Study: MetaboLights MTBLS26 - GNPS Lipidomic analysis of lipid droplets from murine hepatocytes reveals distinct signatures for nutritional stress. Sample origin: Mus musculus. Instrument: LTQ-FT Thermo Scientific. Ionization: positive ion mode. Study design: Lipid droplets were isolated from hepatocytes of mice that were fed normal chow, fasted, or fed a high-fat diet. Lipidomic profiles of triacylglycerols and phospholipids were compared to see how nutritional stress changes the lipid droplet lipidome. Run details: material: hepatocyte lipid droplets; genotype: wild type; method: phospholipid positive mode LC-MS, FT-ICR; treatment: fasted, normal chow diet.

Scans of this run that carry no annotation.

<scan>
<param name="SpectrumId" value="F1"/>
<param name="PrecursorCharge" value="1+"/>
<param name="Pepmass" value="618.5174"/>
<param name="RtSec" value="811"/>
<MZ>600.4536 599.4564 582.4515 581.4927 562.4493 561.4622 548.4078 547.3843 544.3878 543.4064 534.3713 533.3837 526.4753 525.4951 520.3667 519.3672 508.4517 507.4507 506.3979 505.3771 492.3537 491.3507 477.3326 431.2910 417.3506 387.2838 373.2697 359.2945 345.2532 339.2755 335.2360 331.2838 317.2045 303.2296 289.2053 261.2019</MZ>
<abundance>0.800 1.000 0.036 0.032 0.035 0.045 0.023 0.040 0.097 0.121 0.049 0.080 0.131 0.182 0.065 0.094 0.032 0.035 0.045 0.085 0.031 0.056 0.025 0.024 0.022 0.029 0.034 0.029 0.032 0.035 0.029 0.023 0.038 0.023 0.024 0.025</abundance>
</scan>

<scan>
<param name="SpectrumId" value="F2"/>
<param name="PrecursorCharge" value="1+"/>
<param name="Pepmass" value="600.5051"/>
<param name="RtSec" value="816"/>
<MZ>582.5901 544.4153 543.4292 526.4725 525.4177 508.3531 507.4081 339.2544 338.2393 337.2216 335.1797 320.2103 319.2144 317.2025 313.1544 301.2289 264.1492 263.1597 249.1550 246.1423 245.1355 243.1697 235.0912 203.0842 189.0478 185.0389 177.1262 175.0156 173.1810 171.0180 163.0208 160.9949 158.9910 149.0411 147.0074 144.9881</MZ>
<abundance>0.060 0.197 0.205 0.220 0.224 0.084 0.154 0.127 0.126 0.376 0.064 0.356 1.000 0.138 0.137 0.118 0.171 0.591 0.078 0.095 0.298 0.062 0.059 0.071 0.128 0.067 0.091 0.190 0.080 0.100 0.184 0.191 0.071 0.170 0.101 0.072</abundance>
</scan>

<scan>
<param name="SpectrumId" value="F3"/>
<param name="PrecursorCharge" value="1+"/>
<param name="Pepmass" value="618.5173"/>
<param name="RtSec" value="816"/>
<MZ>600.4883 599.4844 581.5058 562.3970 561.3966 548.5053 547.4117 544.4289 543.4155 534.3804 533.4049 526.4551 525.4006 520.4019 519.4284 508.4391 507.3690 506.4111 505.4132 492.3552 491.2917 477.3053 417.3252 387.3263 373.2951 359.2729 345.2776 339.2686 337.2517 335.2790 331.1976 317.2975 303.2478 289.2334 287.1841 261.1515</MZ>
<abundance>0.800 1.000 0.041 0.033 0.039 0.024 0.038 0.096 0.128 0.043 0.074 0.154 0.206 0.063 0.098 0.031 0.049 0.050 0.087 0.024 0.047 0.026 0.024 0.024 0.030 0.030 0.031 0.051 0.024 0.033 0.024 0.030 0.025 0.025 0.024 0.031</abundance>
</scan>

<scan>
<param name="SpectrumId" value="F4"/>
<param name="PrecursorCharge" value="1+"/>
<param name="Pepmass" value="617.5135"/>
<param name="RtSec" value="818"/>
<MZ>599.4576 581.4640 561.3884 547.3911 543.4250 533.4012 525.4285 519.3678 507.4130 505.3359 491.3306 431.3657 387.2495 373.2582 339.2392 337.1847 335.1890 331.2282 317.1922 303.2126 287.1307 261.1199</MZ>
<abundance>1.000 0.037 0.038 0.026 0.125 0.053 0.149 0.080 0.044 0.058 0.036 0.021 0.020 0.024 0.032 0.024 0.023 0.021 0.026 0.022 0.020 0.025</abundance>
</scan>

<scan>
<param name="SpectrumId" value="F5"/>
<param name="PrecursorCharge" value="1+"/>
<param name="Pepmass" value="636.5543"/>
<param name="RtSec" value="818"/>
<MZ>619.6065 619.0143 601.4379 593.5013 515.5281 450.1167 449.4104 447.1078 339.4059 337.2279 335.0289 307.3008 282.3257 239.2712 228.2179 184.1824</MZ>
<abundance>1.000 0.375 0.715 0.053 0.051 0.051 0.042 0.039 0.224 0.317 0.068 0.087 0.029 0.153 0.021 0.041</abundance>
</scan>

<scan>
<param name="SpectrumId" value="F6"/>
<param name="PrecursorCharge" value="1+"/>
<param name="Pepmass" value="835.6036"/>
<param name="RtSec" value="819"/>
<MZ>776.2017 694.5469 666.4589 652.5908 651.5037 650.4128 568.6089 568.0012 563.8168 555.4347 553.4535 552.6089 551.4668 550.3739 527.4258 525.4734 524.8782 524.3437 523.2849 507.5020 506.7883 506.2327 505.2172 504.4422 503.3955 450.2966 437.8282 185.8609</MZ>
<abundance>0.184 0.030 0.097 0.023 0.098 0.038 0.078 0.111 0.040 0.063 0.120 0.162 0.377 1.000 0.107 0.488 0.025 0.549 0.096 0.163 0.064 0.283 0.020 0.294 0.238 0.052 0.204 0.029</abundance>
</scan>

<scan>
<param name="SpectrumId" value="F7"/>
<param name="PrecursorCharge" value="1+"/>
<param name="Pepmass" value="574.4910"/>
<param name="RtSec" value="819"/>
<MZ>518.4254 500.4337 499.4306 482.4201 340.2382 338.1946 337.2657 335.1739 320.1713 319.1865 318.1635 317.2332 314.3423 313.1997 312.2249 311.2171 264.1613 263.1295 246.1590 245.1612 243.1282 238.1531 237.1006 220.1760 219.0556 191.0743 189.0509 177.0849 175.0758 163.9850 162.9969 161.0213 159.0336 150.1426 148.9734 135.0342</MZ>
<abundance>0.584 0.650 0.374 0.215 0.191 0.523 0.517 0.250 0.886 0.953 0.190 0.182 0.171 0.234 0.649 0.566 0.653 0.827 0.346 0.416 0.188 0.527 1.000 0.166 0.450 0.182 0.194 0.251 0.305 0.188 0.342 0.270 0.176 0.201 0.443 0.401</abundance>
</scan>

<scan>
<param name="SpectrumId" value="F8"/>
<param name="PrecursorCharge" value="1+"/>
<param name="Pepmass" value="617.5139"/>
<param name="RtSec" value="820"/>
<MZ>599.4565 581.3986 561.4185 547.3961 543.3745 533.4018 525.4222 519.3832 507.4055 505.3783 491.3149 477.3207 463.2773 387.2656 373.2578 359.2501 345.2544 339.2474 337.2104 317.1925 313.2411 287.1767 261.1559</MZ>
<abundance>1.000 0.036 0.040 0.028 0.118 0.062 0.173 0.080 0.044 0.073 0.041 0.021 0.022 0.021 0.024 0.022 0.024 0.036 0.021 0.033 0.021 0.021 0.023</abundance>
</scan>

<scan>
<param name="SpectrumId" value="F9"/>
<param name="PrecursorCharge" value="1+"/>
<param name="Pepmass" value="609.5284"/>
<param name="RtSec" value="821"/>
<MZ>592.9839 592.2814 574.4357 553.2234 497.2311 462.2794 439.1254 375.1669 364.1060 359.1414 338.2802 314.3927 311.1896</MZ>
<abundance>0.170 1.000 0.272 0.357 0.038 0.120 0.032 0.101 0.062 0.033 0.364 0.121 0.125</abundance>
</scan>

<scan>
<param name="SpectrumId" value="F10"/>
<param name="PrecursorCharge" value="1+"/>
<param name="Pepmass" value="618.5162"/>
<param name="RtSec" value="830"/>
<MZ>600.4505 599.4290 582.4818 581.5040 562.4890 561.4688 547.3954 544.4352 543.4067 534.3730 533.4238 526.4398 525.4197 520.3775 519.4052 508.4211 507.4231 506.4348 505.3904 501.4653 492.3410 491.3413 477.3467 445.3775 417.2666 387.3255 373.2850 359.2906 345.2434 339.2464 337.1911 335.2437 331.2518 317.2385 287.1902 261.1707</MZ>
<abundance>0.812 1.000 0.026 0.035 0.029 0.048 0.038 0.101 0.120 0.042 0.071 0.132 0.188 0.059 0.093 0.026 0.045 0.042 0.089 0.024 0.028 0.059 0.030 0.026 0.027 0.028 0.025 0.029 0.028 0.039 0.030 0.031 0.024 0.034 0.032 0.037</abundance>
</scan>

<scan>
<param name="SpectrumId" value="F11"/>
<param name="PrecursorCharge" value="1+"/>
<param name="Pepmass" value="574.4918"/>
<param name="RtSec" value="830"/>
<MZ>556.4590 518.3279 500.3910 499.4127 482.3598 476.3643 464.4054 339.2090 338.0793 337.1904 320.3386 319.2016 317.2520 314.2765 313.3530 312.2342 311.3631 300.0958 264.2584 263.1998 238.1506 237.1425 236.2651 235.2371 219.1612 203.1967 188.9283 177.1099 174.9652 173.0164 163.1274 160.9935 148.9712 147.0349 145.9797 134.9299</MZ>
<abundance>0.391 0.658 1.000 0.155 0.507 0.166 0.116 0.170 0.230 0.297 0.349 0.506 0.229 0.246 0.217 0.212 0.222 0.113 0.358 0.267 0.220 0.288 0.138 0.131 0.167 0.107 0.146 0.112 0.120 0.187 0.153 0.212 0.215 0.130 0.116 0.238</abundance>
</scan>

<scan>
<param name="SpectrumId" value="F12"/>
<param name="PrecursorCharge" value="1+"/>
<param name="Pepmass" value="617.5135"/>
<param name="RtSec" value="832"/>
<MZ>599.4622 581.4254 561.4106 547.3693 543.4261 533.4137 525.4534 519.3707 507.4407 505.3884 491.3793 477.2988 373.3059 359.2705 339.2581 337.3293 335.1783 317.2696 313.1856 261.1251</MZ>
<abundance>1.000 0.036 0.037 0.033 0.132 0.052 0.173 0.080 0.044 0.062 0.046 0.021 0.021 0.021 0.043 0.025 0.024 0.030 0.022 0.026</abundance>
</scan>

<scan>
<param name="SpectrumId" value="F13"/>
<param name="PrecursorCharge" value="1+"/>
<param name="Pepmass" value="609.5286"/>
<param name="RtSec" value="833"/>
<MZ>553.2302 551.9091 535.7482 497.3101 171.0395</MZ>
<abundance>1.000 0.049 0.294 0.228 0.116</abundance>
</scan>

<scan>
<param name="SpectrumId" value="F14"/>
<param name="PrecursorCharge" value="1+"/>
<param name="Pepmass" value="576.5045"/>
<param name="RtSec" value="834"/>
<MZ>558.5267 557.6962 502.5173 484.4548 339.2850 335.3550 320.1739 319.2007 314.2706 313.3144 297.1220 296.1984 279.3489 278.1248 266.2801 264.2674 263.1861 249.2129 246.2127 245.2147 239.0826 237.2191 221.2034 219.1598 204.0446 177.0858 175.1403 173.0551 171.0686 163.2003 160.9872 150.1048 149.1375 145.1079 137.0379 135.0546</MZ>
<abundance>0.124 0.089 0.425 0.260 0.188 0.121 0.766 0.775 1.000 0.656 0.105 0.083 0.082 0.084 0.208 0.432 0.712 0.083 0.349 0.317 0.387 0.140 0.099 0.091 0.086 0.138 0.249 0.077 0.084 0.279 0.111 0.107 0.243 0.076 0.134 0.215</abundance>
</scan>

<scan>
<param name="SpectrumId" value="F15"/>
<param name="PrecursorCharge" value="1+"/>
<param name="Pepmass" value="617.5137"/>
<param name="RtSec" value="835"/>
<MZ>599.4459 581.4774 561.4324 547.3854 543.4228 533.3721 525.4335 519.3840 507.4320 505.3895 501.3803 491.3211 477.3512 417.2603 359.2500 345.2458 339.2329 337.1952 335.1694 317.2021 289.1812 261.1644</MZ>
<abundance>1.000 0.032 0.037 0.027 0.115 0.062 0.164 0.062 0.041 0.059 0.021 0.037 0.022 0.022 0.020 0.024 0.041 0.026 0.027 0.023 0.020 0.024</abundance>
</scan>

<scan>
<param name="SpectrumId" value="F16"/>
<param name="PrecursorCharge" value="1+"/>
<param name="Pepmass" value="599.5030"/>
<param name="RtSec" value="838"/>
<MZ>581.5632 543.4441 525.4164 507.4769 339.2021 337.1852 335.2325 319.1978 317.2064 313.1973 301.2165 283.2698 263.1502 261.0972 249.1515 245.1217 241.2585 235.0934 213.1676 203.1410 201.1681 199.0873 191.0729 189.0267 187.0565 185.1487 177.0786 174.9946 173.0011 171.0156 163.0278 161.0142 158.9787 149.0003 147.0348 145.0507</MZ>
<abundance>0.070 0.291 0.350 0.177 0.199 0.463 0.054 1.000 0.233 0.162 0.127 0.051 0.635 0.096 0.063 0.243 0.057 0.096 0.059 0.078 0.060 0.059 0.062 0.146 0.053 0.089 0.112 0.190 0.085 0.073 0.225 0.131 0.085 0.129 0.089 0.072</abundance>
</scan>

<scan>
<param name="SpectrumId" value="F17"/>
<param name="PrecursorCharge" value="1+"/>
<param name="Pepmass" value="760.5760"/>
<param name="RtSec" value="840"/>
<MZ>185.9562 184.9610 183.9589</MZ>
<abundance>0.103 0.221 1.000</abundance>
</scan>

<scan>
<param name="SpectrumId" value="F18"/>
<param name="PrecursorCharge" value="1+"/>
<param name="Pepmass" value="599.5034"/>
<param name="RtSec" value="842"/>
<MZ>581.4119 543.5244 525.4460 507.5366 339.2222 337.2258 335.1684 319.1968 317.2634 313.1805 301.1797 263.1389 261.1525 249.0752 245.1801 243.1492 235.2071 221.1636 213.2230 207.0848 199.0386 191.1059 189.0836 187.1452 185.0111 177.1910 175.0669 172.9845 170.9968 162.9926 161.0278 159.1514 156.9067 149.0523 147.0718 145.0063</MZ>
<abundance>0.142 0.214 0.305 0.142 0.232 0.452 0.070 1.000 0.176 0.131 0.104 0.564 0.046 0.073 0.236 0.047 0.069 0.049 0.052 0.043 0.073 0.071 0.109 0.044 0.071 0.082 0.140 0.064 0.050 0.161 0.133 0.071 0.057 0.127 0.110 0.075</abundance>
</scan>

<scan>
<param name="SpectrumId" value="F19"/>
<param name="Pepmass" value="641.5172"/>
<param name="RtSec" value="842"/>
<MZ>623.5062 549.5314 531.4512 385.1951 367.1886 361.2913 360.2096 359.2011 355.3653 339.3616 338.2349 337.2088 313.2057 311.1543 304.1628 303.2142 293.1596 287.1855 285.2234 283.2635 269.1236 267.1589 265.1546 255.2399 251.0870 241.1785 227.0889 223.0620 215.0454 213.1004 211.2074 209.0731 201.0970 197.0834 185.1282 171.0921</MZ>
<abundance>0.608 0.100 0.059 0.252 0.094 0.081 0.207 0.285 0.053 0.034 0.050 0.112 0.976 1.000 0.065 0.087 0.499 0.030 0.070 0.132 0.119 0.048 0.032 0.031 0.044 0.054 0.104 0.076 0.036 0.046 0.045 0.039 0.040 0.038 0.064 0.030</abundance>
</scan>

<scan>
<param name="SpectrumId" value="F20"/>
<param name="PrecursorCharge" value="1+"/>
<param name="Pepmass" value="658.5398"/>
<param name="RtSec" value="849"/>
<MZ>641.6262 640.5900 623.2427 613.6827 585.9966 402.2834 313.2919 311.3647 171.0402 159.0965</MZ>
<abundance>0.458 0.166 0.104 0.142 0.142 0.109 1.000 0.522 0.054 0.094</abundance>
</scan>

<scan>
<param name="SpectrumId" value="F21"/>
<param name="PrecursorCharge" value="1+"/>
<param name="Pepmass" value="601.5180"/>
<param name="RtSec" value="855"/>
<MZ>583.4318 545.4296 544.4666 527.4178 526.4594 509.5137 339.2316 338.2691 337.2023 335.2578 321.3111 320.2241 319.2196 317.2005 313.1961 301.1862 265.1733 264.1407 263.1555 261.1798 249.2363 247.1690 245.1667 189.0795 184.9791 177.0542 176.0485 175.0505 172.9829 171.0696 163.0399 161.0229 159.0658 148.9975 146.9803 145.0258</MZ>
<abundance>0.118 0.506 0.169 0.606 0.137 0.276 0.567 0.174 0.277 0.094 0.193 0.343 1.000 0.093 0.087 0.146 0.793 0.131 0.756 0.087 0.102 0.203 0.309 0.180 0.090 0.176 0.095 0.262 0.112 0.102 0.287 0.182 0.090 0.267 0.109 0.087</abundance>
</scan>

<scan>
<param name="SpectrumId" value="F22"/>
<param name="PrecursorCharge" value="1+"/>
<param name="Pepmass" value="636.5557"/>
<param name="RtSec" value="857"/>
<MZ>619.4592 618.4507 601.4316 521.3373 339.1814 338.1660 337.2281 314.2208</MZ>
<abundance>1.000 0.095 0.944 0.023 0.321 0.027 0.259 0.024</abundance>
</scan>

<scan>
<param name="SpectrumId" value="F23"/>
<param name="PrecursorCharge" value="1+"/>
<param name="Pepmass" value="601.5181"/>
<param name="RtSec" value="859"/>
<MZ>583.4154 545.4890 544.4416 527.4217 526.3824 509.4233 508.4500 339.2549 338.2333 337.2345 335.1686 321.3518 320.1993 319.2157 318.1924 317.2138 313.2086 301.2298 265.1497 264.1510 263.1052 249.1510 247.1103 245.1223 243.2296 203.1177 199.1710 189.0547 177.0342 175.0238 171.0987 163.0338 161.1039 158.9679 149.1101 147.0130</MZ>
<abundance>0.122 0.366 0.158 0.508 0.150 0.233 0.100 0.481 0.105 0.214 0.101 0.162 0.345 1.000 0.094 0.086 0.111 0.150 0.585 0.216 0.592 0.077 0.184 0.344 0.079 0.091 0.111 0.127 0.136 0.173 0.076 0.193 0.193 0.123 0.149 0.128</abundance>
</scan>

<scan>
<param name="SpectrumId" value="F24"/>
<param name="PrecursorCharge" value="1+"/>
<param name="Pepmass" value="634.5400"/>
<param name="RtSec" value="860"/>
<MZ>617.4220 599.3997 339.3076 337.2150 335.3366 313.2206</MZ>
<abundance>1.000 0.250 0.050 0.153 0.031 0.050</abundance>
</scan>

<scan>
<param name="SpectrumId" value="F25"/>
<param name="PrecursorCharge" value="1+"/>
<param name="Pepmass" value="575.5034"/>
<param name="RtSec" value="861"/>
<MZ>519.3202 501.4594 483.3689 339.2347 335.1940 319.2029 313.2014 311.2107 301.3016 265.2527 263.1292 249.1111 245.1320 239.0403 237.0647 221.0699 219.1817 217.1294 213.0593 203.0257 189.1824 185.0576 177.0298 175.0254 173.1753 171.0590 165.1384 162.9847 161.0181 158.9969 148.9824 147.0763 144.9652 137.0197 134.9789 133.0556</MZ>
<abundance>0.042 0.259 0.077 0.114 0.042 1.000 0.810 0.069 0.103 0.190 0.628 0.062 0.302 0.223 0.156 0.044 0.068 0.043 0.041 0.076 0.090 0.043 0.084 0.180 0.059 0.049 0.049 0.209 0.119 0.083 0.179 0.117 0.061 0.080 0.165 0.053</abundance>
</scan>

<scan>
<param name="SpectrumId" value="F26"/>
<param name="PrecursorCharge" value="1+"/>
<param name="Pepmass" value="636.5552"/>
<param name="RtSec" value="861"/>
<MZ>619.3959 618.4572 601.4827 600.2930 339.1712 338.2537 337.1811</MZ>
<abundance>1.000 0.134 0.809 0.020 0.232 0.031 0.262</abundance>
</scan>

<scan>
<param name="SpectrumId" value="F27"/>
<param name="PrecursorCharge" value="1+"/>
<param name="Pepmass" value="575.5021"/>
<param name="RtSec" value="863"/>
<MZ>501.4764 483.4774 339.3636 335.2104 319.2122 313.2084 311.1739 301.2359 265.1918 263.1420 249.0880 247.2968 245.1546 239.1017 237.1387 235.2342 221.1263 219.2573 191.0732 189.1822 184.9964 177.0201 175.0269 173.0346 171.0225 165.1443 162.9681 161.0244 159.0842 150.9539 149.0309 146.9807 144.9500 137.0328 134.9862 132.9693</MZ>
<abundance>0.186 0.070 0.114 0.061 1.000 0.834 0.084 0.092 0.195 0.634 0.067 0.053 0.355 0.237 0.171 0.051 0.060 0.046 0.060 0.085 0.054 0.113 0.143 0.050 0.059 0.058 0.196 0.100 0.074 0.052 0.216 0.091 0.060 0.085 0.104 0.090</abundance>
</scan>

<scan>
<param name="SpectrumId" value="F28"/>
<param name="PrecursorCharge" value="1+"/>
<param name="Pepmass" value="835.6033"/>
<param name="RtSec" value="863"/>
<MZ>817.6775 775.5975 774.1795 747.8285 693.9965 652.6553 651.9614 651.1880 599.5676 579.2045 569.9923 569.0996 568.3588 555.4221 551.3107 550.4028 545.4293 537.4318 525.2235 524.4350 507.7167 507.1160 506.3902 497.8338 447.2552</MZ>
<abundance>0.065 0.144 0.112 0.131 0.031 0.192 0.082 0.097 0.220 0.094 0.082 0.070 0.037 0.084 0.720 0.474 0.137 0.034 0.126 1.000 0.083 0.221 0.109 0.024 0.189</abundance>
</scan>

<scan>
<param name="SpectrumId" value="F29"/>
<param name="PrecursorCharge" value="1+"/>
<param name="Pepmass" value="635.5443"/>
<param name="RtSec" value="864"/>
<MZ>618.5380 617.3317 616.5958 600.5641 599.4088 561.5125 525.5195 506.3979 505.6580 465.7341 436.1330 379.3445 377.2860 368.3666 340.1992 339.3396 337.3453 321.2370 307.3170 269.2012 266.2936 265.2253 262.0563 261.2271 246.2643 235.0901 208.9620</MZ>
<abundance>1.000 0.212 0.049 0.192 0.025 0.026 0.062 0.028 0.058 0.026 0.020 0.041 0.024 0.029 0.046 0.035 0.137 0.045 0.060 0.039 0.033 0.035 0.033 0.023 0.028 0.024 0.023</abundance>
</scan>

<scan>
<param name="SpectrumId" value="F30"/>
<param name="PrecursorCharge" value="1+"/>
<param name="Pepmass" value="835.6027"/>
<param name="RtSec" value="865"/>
<MZ>776.3787 775.5637 748.6200 694.6604 669.7101 652.8120 578.3819 575.3165 569.2382 568.3181 563.8096 563.3053 555.6468 553.0940 552.5154 551.4998 550.8840 550.1979 539.3062 525.3979 524.3770 522.6582 510.3131 507.1824 506.4648 504.1853 495.2667 341.1931</MZ>
<abundance>0.421 0.064 0.031 0.032 0.101 0.069 0.034 0.139 0.087 0.127 0.080 0.039 0.036 0.048 0.044 0.658 0.068 1.000 0.138 0.598 0.453 0.114 0.081 0.345 0.128 0.064 0.057 0.085</abundance>
</scan>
